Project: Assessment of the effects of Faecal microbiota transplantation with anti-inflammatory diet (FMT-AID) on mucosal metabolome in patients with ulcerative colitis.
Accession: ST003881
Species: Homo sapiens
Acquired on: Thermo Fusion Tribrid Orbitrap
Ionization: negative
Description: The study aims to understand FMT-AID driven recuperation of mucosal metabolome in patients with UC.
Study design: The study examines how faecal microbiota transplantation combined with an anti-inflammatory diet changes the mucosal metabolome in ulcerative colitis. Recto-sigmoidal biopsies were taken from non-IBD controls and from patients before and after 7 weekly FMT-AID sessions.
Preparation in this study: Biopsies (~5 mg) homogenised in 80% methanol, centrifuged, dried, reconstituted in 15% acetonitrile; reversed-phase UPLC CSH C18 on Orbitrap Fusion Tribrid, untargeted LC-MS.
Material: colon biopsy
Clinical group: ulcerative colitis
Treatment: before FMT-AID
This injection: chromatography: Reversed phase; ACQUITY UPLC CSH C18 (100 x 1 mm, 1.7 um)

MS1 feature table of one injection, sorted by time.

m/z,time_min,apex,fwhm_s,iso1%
487.2413,8.16,4.6e4,7,-
317.1144,8.16,3.2e4,16,-
166.9985,8.16,3.1e4,172,-
387.1663,8.16,2.9e4,9,-
200.1292,8.16,2.6e4,7,-
303.1387,8.16,1.8e4,7,-
326.9036,8.16,9.8e3,46,-
71.0136,8.16,9.2e3,208,-
178.0509,8.16,7.8e3,20,-
130.9469,8.16,6.9e3,7,-
102.9486,8.16,6.4e3,9,-
259.1189,8.16,5.4e3,9,-
369.2185,8.18,6.7e4,7,-
329.1032,8.18,6.0e4,9,18
184.0438,8.18,2.2e4,14,-
279.0423,8.18,2.1e4,14,-
417.1767,8.18,1.8e4,11,-
156.1029,8.18,1.4e4,18,-
262.9119,8.18,1.1e4,224,-
317.1244,8.18,9.5e3,7,-
133.0141,8.18,9.0e3,98,-
198.0406,8.18,7.9e3,11,-
109.0293,8.18,7.5e3,80,-
455.0975,8.18,6.2e3,11,-
233.0672,8.18,6.1e3,16,-
198.9226,8.18,5.6e3,9,-
715.4001,8.21,8.1e4,7,31
202.0907,8.21,6.4e4,7,-
200.0929,8.21,5.8e4,18,-
649.7702,8.21,3.4e4,7,58
373.1407,8.21,2.0e4,7,-
254.0544,8.21,1.9e4,64,-
528.2678,8.21,1.2e4,7,-
323.1614,8.21,1.1e4,7,-
130.9286,8.21,1.0e4,46,-
190.0876,8.21,9.2e3,11,-
320.8865,8.21,6.8e3,28,-
91.0131,8.24,4.8e4,23,-
655.3679,8.24,3.7e4,7,-
243.0334,8.24,2.5e4,91,-
